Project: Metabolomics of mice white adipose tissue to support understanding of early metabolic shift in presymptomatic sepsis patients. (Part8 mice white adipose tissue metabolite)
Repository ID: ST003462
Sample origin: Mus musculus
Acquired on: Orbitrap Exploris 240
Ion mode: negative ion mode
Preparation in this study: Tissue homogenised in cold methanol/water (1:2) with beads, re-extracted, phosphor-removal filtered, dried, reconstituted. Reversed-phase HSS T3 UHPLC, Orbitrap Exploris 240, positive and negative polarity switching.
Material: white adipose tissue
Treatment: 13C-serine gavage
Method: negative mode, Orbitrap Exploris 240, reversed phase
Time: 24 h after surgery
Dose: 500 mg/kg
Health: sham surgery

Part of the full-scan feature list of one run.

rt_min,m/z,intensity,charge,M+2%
0.92,197.940,1.2e5,-,-
0.92,138.907,1.2e5,-,-
0.92,169.907,9.5e4,-,-
0.92,200.933,9.2e4,-,-
0.92,349.868,8.6e4,-,-
0.92,308.864,8.2e4,-,-
0.92,248.887,7.9e4,-,-
0.92,215.926,7.5e4,-,-
0.92,152.979,7.4e4,-,-
0.92,92.920,7.3e4,-,-
0.92,275.880,7.2e4,-,-
0.92,205.936,6.6e4,-,-
0.92,180.982,6.2e4,-,-
0.92,258.916,6.2e4,-,-
0.92,334.864,5.9e4,-,-
0.92,208.977,5.7e4,-,-
0.92,87.925,5.4e4,-,-
0.92,136.984,5.2e4,-,-
0.92,335.862,5.1e4,-,-
0.93,170.871,2.5e5,-,-
0.93,187.861,1.5e5,-,-
0.93,164.836,1.2e5,-,-
0.93,197.890,9.7e4,-,-
0.93,153.900,9.0e4,-,-
0.93,193.877,7.6e4,-,-
0.93,498.785,7.5e4,1,-
0.93,199.936,7.3e4,-,-
0.93,285.909,6.3e4,-,-
0.93,159.894,6.1e4,-,-
0.93,149.887,5.8e4,-,-
0.94,160.842,3.7e5,-,-
0.94,162.839,3.5e5,-,-
0.94,233.931,1.8e5,-,-
0.94,334.838,1.5e5,1,-
0.94,182.897,9.7e4,-,-
0.94,189.858,9.3e4,-,-
0.94,163.929,8.8e4,-,-
0.94,238.858,6.7e4,-,-
0.94,117.936,6.0e4,-,-
0.95,68.996,3.7e5,-,-
0.95,199.899,2.5e5,-,-
0.95,210.885,7.5e4,-,-
0.95,136.902,5.8e4,-,-
0.96,157.872,4.0e5,-,-
0.96,223.902,1.8e5,-,-
0.96,91.912,1.1e5,-,-
0.96,183.848,9.2e4,-,-
0.96,185.845,7.8e4,-,-
0.96,207.919,7.6e4,-,-
0.96,212.882,6.1e4,-,-
0.96,91.004,5.2e4,-,-
0.98,256.955,2.4e5,-,-
0.98,246.965,1.1e5,-,-
0.99,150.983,1.1e5,-,-
0.99,210.950,9.0e4,-,-
0.99,228.960,8.2e4,-,-
1.00,275.906,9.1e4,-,-
1.00,365.884,7.3e4,-,-
1.02,418.894,4.0e5,1,19
1.02,320.886,2.8e5,1,15
1.02,312.903,2.5e5,-,-
1.02,178.949,2.4e5,-,-
1.02,434.868,2.0e5,1,22
1.02,314.900,1.9e5,-,-
1.02,532.875,1.6e5,1,35
1.02,548.851,1.4e5,1,28
1.02,386.939,1.4e5,-,-
1.02,274.879,1.2e5,-,-
1.02,289.949,1.1e5,1,24
1.02,116.986,1.1e5,-,-
1.02,516.897,1.0e5,-,-
1.02,268.913,9.2e4,-,-
1.02,110.943,9.2e4,-,-
1.02,115.990,9.1e4,-,-
1.02,564.827,8.5e4,-,-
1.02,308.906,8.3e4,-,-
1.02,260.919,7.5e4,-,-
1.02,244.964,7.5e4,-,-
1.02,102.989,7.1e4,-,-
1.02,328.880,7.1e4,-,-
1.02,387.941,7.0e4,-,-
1.02,112.940,6.5e4,-,-
1.02,317.886,6.4e4,1,-
1.02,388.937,6.2e4,-,-
1.02,276.914,6.0e4,-,-
1.02,262.930,5.5e4,-,-
1.02,150.954,5.5e4,-,-
1.02,307.907,5.4e4,-,-
1.02,118.966,5.2e4,-,-
1.02,302.913,5.2e4,-,-
1.03,302.874,3.4e5,1,105
1.03,306.869,2.0e5,1,-
1.03,144.904,1.2e5,-,-
1.03,316.899,1.0e5,-,-
1.03,276.876,1.0e5,-,-
1.03,154.933,9.7e4,-,-
1.03,325.881,9.1e4,1,81
1.03,100.914,7.1e4,-,-
1.03,278.874,6.6e4,-,-
1.03,102.911,6.6e4,-,-
1.03,188.894,6.1e4,-,-
1.03,190.891,5.8e4,-,-
1.03,156.930,5.2e4,-,-
1.03,240.918,5.2e4,-,-
1.04,136.872,2.6e5,-,-
1.04,294.880,1.9e5,1,47
1.04,134.875,1.9e5,-,-
1.04,172.830,1.7e5,-,-
1.04,180.862,1.2e5,-,-
1.04,178.865,7.9e4,-,-
1.04,450.844,6.8e4,-,-
1.05,625.187,1.4e5,-,-
1.06,226.966,2.8e5,-,-
1.07,121.913,3.4e5,-,-
1.07,242.944,1.4e5,-,-
1.07,326.904,1.1e5,-,-
1.08,213.086,3.9e5,-,-
1.08,322.914,3.7e5,-,-
1.08,130.958,3.1e5,-,-
1.08,327.010,2.7e5,-,-
1.08,342.984,2.0e5,-,-
1.08,145.098,1.5e5,-,-
1.08,146.946,1.2e5,-,-
1.08,258.916,1.2e5,-,-
1.08,342.877,7.9e4,-,-
1.09,216.928,3.0e5,-,-
1.09,232.902,2.7e5,-,-
1.09,176.936,2.4e5,-,-
1.09,333.059,2.2e5,-,-
1.09,198.918,2.0e5,-,-
1.09,159.869,1.3e5,-,-
1.09,98.974,1.0e5,-,-
1.09,214.892,7.7e4,-,-
1.11,356.999,8.9e4,-,-
1.12,221.060,4.0e5,-,-
1.12,132.946,2.4e5,-,-
1.12,289.033,1.7e5,-,-
1.12,168.991,1.2e5,-,-
1.12,136.910,1.1e5,-,-
1.13,183.963,3.4e5,-,-
1.13,199.937,2.8e5,-,-
1.13,203.087,1.8e5,-,-
1.13,203.074,1.5e5,-,-
1.13,157.863,1.3e5,-,-
1.13,138.860,1.3e5,-,-
1.13,219.082,9.1e4,-,-
1.14,384.037,3.2e5,-,-
1.14,127.870,3.2e5,-,-
1.14,165.844,2.4e5,-,-
1.14,201.071,2.0e5,-,-
1.14,79.958,1.7e5,-,-
1.14,125.007,1.7e5,-,-
1.14,221.984,1.7e5,-,-
1.14,251.018,1.4e5,-,-
1.14,273.000,7.9e4,-,-
1.15,176.817,3.8e5,-,-
1.15,180.813,2.7e5,-,-
1.15,307.073,2.2e5,-,-
1.15,87.009,2.0e5,-,-
1.15,269.938,2.0e5,-,-
1.15,499.052,1.7e5,-,-
1.15,254.034,1.0e5,-,-
1.15,216.135,9.5e4,-,-
1.15,177.845,8.2e4,-,-
1.16,275.821,3.3e5,-,-
1.16,215.868,2.4e5,-,-
1.16,108.013,2.2e5,-,-
1.16,209.030,1.9e5,-,-
1.16,255.822,1.8e5,-,-
1.16,257.819,1.7e5,-,-
1.16,267.072,1.3e5,-,-
1.16,217.866,1.3e5,-,-
1.16,99.009,1.2e5,-,-
1.16,310.941,8.9e4,-,-
1.17,189.940,3.7e5,-,-
1.17,141.936,3.4e5,-,-
1.17,96.960,3.0e5,-,-
1.17,177.913,1.4e5,-,-
1.17,218.078,1.2e5,-,-
1.17,168.836,1.2e5,-,-
1.17,233.971,7.9e4,-,-
1.17,203.937,7.1e4,-,-
1.17,115.004,7.1e4,-,-
1.17,85.030,7.1e4,-,-
1.17,211.001,6.5e4,-,-
1.18,129.936,2.4e5,-,-
1.18,142.944,2.2e5,-,-
1.18,170.833,1.7e5,-,-
1.18,166.018,1.5e5,-,-
1.18,172.830,1.3e5,-,-
1.18,141.868,1.2e5,-,-
1.18,201.052,1.1e5,-,-
1.18,158.931,1.0e5,-,-
1.18,161.057,1.0e5,-,-
1.18,145.014,7.0e4,-,-
1.18,173.009,6.8e4,-,-
1.18,103.004,6.8e4,-,-
1.19,302.073,4.0e5,-,-
1.19,186.934,3.6e5,-,-
1.19,189.858,2.9e5,-,-
1.19,128.035,2.6e5,-,-
1.19,248.922,2.2e5,-,-
1.19,285.990,2.1e5,-,-
1.19,270.935,1.5e5,-,-
1.19,243.027,1.2e5,-,-
1.19,204.932,1.0e5,-,-
1.19,225.099,9.0e4,-,-
1.19,213.049,8.9e4,-,-
1.19,100.934,8.7e4,-,-
1.19,163.025,8.6e4,-,-
1.19,272.932,8.1e4,-,-
1.19,268.963,7.9e4,-,-
1.19,331.996,7.7e4,-,-
1.19,243.924,7.5e4,-,-
1.19,146.059,7.3e4,-,-
1.19,109.041,5.1e4,-,-
1.20,74.025,3.2e5,-,-
1.20,202.084,2.1e5,-,-
1.20,258.979,1.8e5,-,-
1.20,299.919,1.2e5,-,-
1.20,124.991,1.1e5,-,-
1.20,91.004,6.9e4,-,-
1.20,217.976,5.9e4,-,-
1.20,176.942,5.4e4,-,-
1.21,131.083,3.9e5,-,-
1.21,402.165,3.7e5,-,-
1.21,189.052,2.4e5,-,-
1.21,559.204,2.0e5,-,-
1.21,292.073,1.7e5,-,-
1.21,381.111,1.7e5,-,-
1.21,375.154,1.6e5,-,-
1.21,171.041,1.1e5,-,-
1.21,294.069,7.9e4,-,-
1.21,75.009,7.8e4,-,-
1.21,368.088,6.1e4,-,-
1.21,274.141,5.6e4,-,-
1.23,102.056,3.8e5,-,-
1.23,286.974,3.6e5,-,-
1.23,353.090,2.3e5,-,-
1.23,246.073,2.3e5,-,-
1.23,205.035,1.5e5,-,-
1.23,354.074,1.5e5,-,-
1.23,660.252,1.4e5,-,-
1.23,383.100,9.6e4,-,-
1.23,402.026,8.6e4,-,-
1.23,152.996,5.7e4,-,-
1.23,315.081,5.2e4,-,-
1.23,150.071,5.1e4,-,-
1.24,300.040,2.8e5,-,-
1.24,245.971,2.0e5,-,-
1.24,259.105,1.1e5,-,-
1.24,253.050,1.1e5,-,-
1.24,205.014,1.0e5,-,-
1.24,323.079,9.2e4,-,-
1.24,347.018,9.0e4,-,-
1.24,366.109,7.0e4,-,-
1.24,288.084,6.5e4,-,-
1.25,235.942,3.9e5,-,-
1.25,228.799,2.1e5,-,-
1.25,237.939,1.2e5,-,-
1.25,94.981,7.7e4,-,-
1.25,386.131,6.2e4,-,-
1.25,247.810,5.4e4,-,-
1.26,197.808,3.2e5,-,-
1.26,239.077,3.0e5,1,-
1.26,244.878,2.7e5,-,-
1.26,353.070,2.6e5,-,-
1.26,195.811,2.4e5,-,-
1.26,246.875,1.9e5,-,-
1.26,199.805,1.5e5,-,-
1.26,427.127,1.5e5,-,-
1.26,157.845,1.4e5,-,-
1.26,339.839,1.1e5,-,-
1.26,209.909,1.1e5,-,-
1.26,247.057,1.1e5,-,-
1.26,229.047,9.3e4,-,-
1.26,159.842,8.5e4,-,-
1.26,245.007,6.6e4,-,-
1.26,283.105,6.1e4,-,-
1.26,213.017,5.8e4,-,-
1.27,225.100,3.9e5,1,-
1.27,120.013,3.2e5,-,-
1.27,367.105,2.8e5,1,-
1.27,293.049,2.2e5,1,-
1.27,339.110,1.5e5,-,-
1.27,187.038,1.2e5,-,-
1.27,149.046,1.2e5,-,-
1.27,247.041,8.6e4,-,-
1.27,256.050,8.6e4,-,-
1.27,139.985,7.8e4,-,-
1.27,397.116,6.5e4,-,-
1.28,194.104,3.7e5,1,-
1.28,135.030,3.0e5,-,-
1.28,151.061,2.3e5,-,-
1.28,209.067,1.6e5,-,-
1.28,260.089,1.4e5,-,-
1.28,101.024,1.3e5,-,-
1.28,71.014,1.2e5,-,-
1.28,113.024,7.3e4,-,-
1.28,161.046,7.1e4,-,-
1.28,308.099,5.7e4,-,-
1.29,323.060,1.2e5,-,-
1.29,162.077,7.9e4,-,-
1.30,303.921,2.6e5,-,-
1.30,305.918,1.5e5,-,-
1.30,267.945,1.5e5,-,-
1.30,272.054,1.1e5,-,-
1.30,142.999,8.6e4,-,-
1.30,174.088,6.4e4,-,-
1.30,216.994,6.4e4,-,-
1.30,164.039,6.1e4,-,-
1.30,350.070,5.5e4,-,-
1.31,217.866,3.8e5,-,-
1.31,244.142,2.7e5,-,-
1.31,293.013,2.1e5,-,-
1.31,161.850,2.1e5,-,-
1.31,163.847,2.0e5,-,-
1.31,275.002,1.7e5,-,-
1.31,214.997,1.7e5,-,-
1.31,209.834,1.7e5,-,-
1.31,277.904,1.4e5,-,-
1.31,158.847,1.1e5,-,-
1.31,201.802,1.1e5,-,-
1.31,207.045,6.8e4,-,-
1.31,187.874,6.6e4,-,-
1.31,165.844,6.5e4,-,-
1.31,335.929,5.9e4,-,-
1.31,339.898,5.5e4,-,-
1.31,341.895,5.4e4,-,-
1.33,237.934,3.1e5,-,-
1.33,187.861,1.7e5,-,-
1.33,183.848,1.4e5,-,-
1.33,308.971,1.3e5,-,-
1.33,247.963,1.1e5,-,-
1.33,189.858,1.0e5,-,-
1.33,239.931,1.0e5,-,-
1.33,82.954,6.9e4,-,-
1.33,193.816,5.8e4,-,-
1.33,213.889,5.3e4,-,-
1.34,380.924,3.2e5,1,96
1.34,344.948,3.1e5,-,-
1.34,119.035,2.6e5,-,-
1.34,216.099,2.5e5,-,-
1.34,347.995,2.4e5,1,-
1.34,346.944,1.9e5,-,-
1.34,271.915,1.1e5,-,-
1.34,384.918,1.1e5,-,-
1.35,110.985,3.2e5,-,-
1.35,266.088,3.1e5,1,-
1.35,257.819,3.0e5,-,-
1.35,255.822,2.8e5,-,-
1.35,349.857,2.7e5,-,-
1.35,313.881,2.3e5,-,-
1.35,175.072,2.2e5,-,-
1.35,284.947,1.6e5,-,-
1.35,307.892,1.5e5,-,-
1.35,423.963,1.3e5,-,-
1.35,354.976,1.2e5,-,-
1.35,259.816,1.2e5,-,-
1.35,495.001,1.1e5,-,-
1.35,290.172,9.8e4,-,-
1.35,459.940,9.6e4,-,-
1.35,369.898,8.9e4,-,-
1.35,254.986,8.4e4,-,-
1.35,230.151,7.8e4,-,-
1.35,365.005,7.8e4,-,-
1.35,377.049,7.2e4,-,-
1.35,361.011,6.7e4,-,-
1.35,560.141,6.2e4,-,-
1.35,332.893,5.9e4,-,-
1.35,152.996,5.7e4,-,-
1.36,274.919,2.2e5,-,-
1.36,110.976,1.7e5,-,-
1.36,170.833,1.3e5,-,-
1.36,283.939,1.2e5,-,-
1.36,168.836,1.0e5,-,-
1.36,152.002,1.0e5,-,-
1.36,172.830,7.8e4,-,-
1.36,276.915,6.9e4,-,-
1.37,157.037,2.5e5,-,-
1.37,225.934,1.4e5,-,-
1.37,181.925,1.3e5,-,-
1.37,339.838,1.2e5,1,40
1.37,219.899,1.1e5,-,-
1.37,213.910,5.6e4,-,-
1.37,238.911,5.2e4,-,-
1.38,136.863,3.1e5,-,-
1.38,191.073,2.3e5,-,-
1.38,189.957,1.7e5,-,-
1.38,202.084,9.8e4,-,-
1.38,161.004,8.1e4,-,-
1.38,235.963,6.2e4,-,-
1.38,207.009,5.3e4,-,-
1.39,152.120,3.8e5,-,-
1.39,102.949,2.8e5,-,-
1.39,128.878,1.7e5,-,-
1.39,170.871,1.7e5,-,-
1.39,172.868,1.4e5,-,-
1.39,273.121,1.3e5,-,-
1.39,249.079,6.5e4,-,-
